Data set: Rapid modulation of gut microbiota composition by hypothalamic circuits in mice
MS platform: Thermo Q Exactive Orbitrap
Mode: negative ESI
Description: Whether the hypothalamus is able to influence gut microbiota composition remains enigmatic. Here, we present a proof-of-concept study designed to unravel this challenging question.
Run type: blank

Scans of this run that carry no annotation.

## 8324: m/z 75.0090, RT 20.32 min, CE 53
peak_mz | RA
:-: | :-:
65.8874 | 93
75.0089 | 1000

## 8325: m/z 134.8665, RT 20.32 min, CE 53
peak_mz | RA
:-: | :-:
65.0146 | 281
66.0100 | 193
89.0250 | 401
91.9909 | 326
92.0262 | 661
131.0774 | 105
134.8667 | 1000

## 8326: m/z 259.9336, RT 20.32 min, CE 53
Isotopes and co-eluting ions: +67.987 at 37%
peak_mz | RA
:-: | :-:
53.5949 | 114
59.7630 | 115
61.9883 | 1000
78.3251 | 128
93.9154 | 129
142.2390 | 137
146.2320 | 129
186.5185 | 170
190.6762 | 134

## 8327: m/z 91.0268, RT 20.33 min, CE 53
peak_mz | RA
:-: | :-:
50.0101 | 959
50.6153 | 886
70.1368 | 1000
72.9459 | 925

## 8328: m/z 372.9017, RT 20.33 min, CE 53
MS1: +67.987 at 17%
peak_mz | RA
:-: | :-:
61.9882 | 346
91.9897 | 1000
91.9951 | 377
118.9677 | 912
146.9633 | 484

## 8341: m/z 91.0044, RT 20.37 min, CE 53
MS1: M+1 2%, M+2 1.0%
peak_mz | RA
:-: | :-:
63.7337 | 920
68.7928 | 1000

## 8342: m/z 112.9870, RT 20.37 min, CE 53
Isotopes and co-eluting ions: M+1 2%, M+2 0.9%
peak_mz | RA
:-: | :-:
68.9958 | 1000
112.9872 | 32

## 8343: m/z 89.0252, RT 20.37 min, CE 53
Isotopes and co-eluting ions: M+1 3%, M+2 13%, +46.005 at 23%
peak_mz | RA
:-: | :-:
51.3902 | 22
51.9226 | 24
51.9613 | 23
52.3727 | 21
64.6843 | 22
89.0251 | 1000

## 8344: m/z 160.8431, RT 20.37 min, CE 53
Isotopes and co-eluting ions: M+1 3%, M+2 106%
peak_mz | RA
:-: | :-:
52.4091 | 62
74.6586 | 62
91.9914 | 147
97.9871 | 64
110.7120 | 67
160.8432 | 1000

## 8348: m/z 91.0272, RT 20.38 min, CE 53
peak_mz | RA
:-: | :-:
54.2389 | 820
66.8850 | 768
68.2389 | 1000
74.0058 | 812
86.5552 | 959
86.9545 | 957

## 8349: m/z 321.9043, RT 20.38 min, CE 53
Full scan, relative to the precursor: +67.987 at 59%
peak_mz | RA
:-: | :-:
54.0630 | 117
61.9883 | 1000
62.9869 | 118
75.0533 | 116
216.9315 | 142
249.8073 | 139
293.2454 | 162

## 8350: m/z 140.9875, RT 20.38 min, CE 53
peak_mz | RA
:-: | :-:
91.9904 | 1000
99.4800 | 753
102.2353 | 686
103.4558 | 789
116.6968 | 687
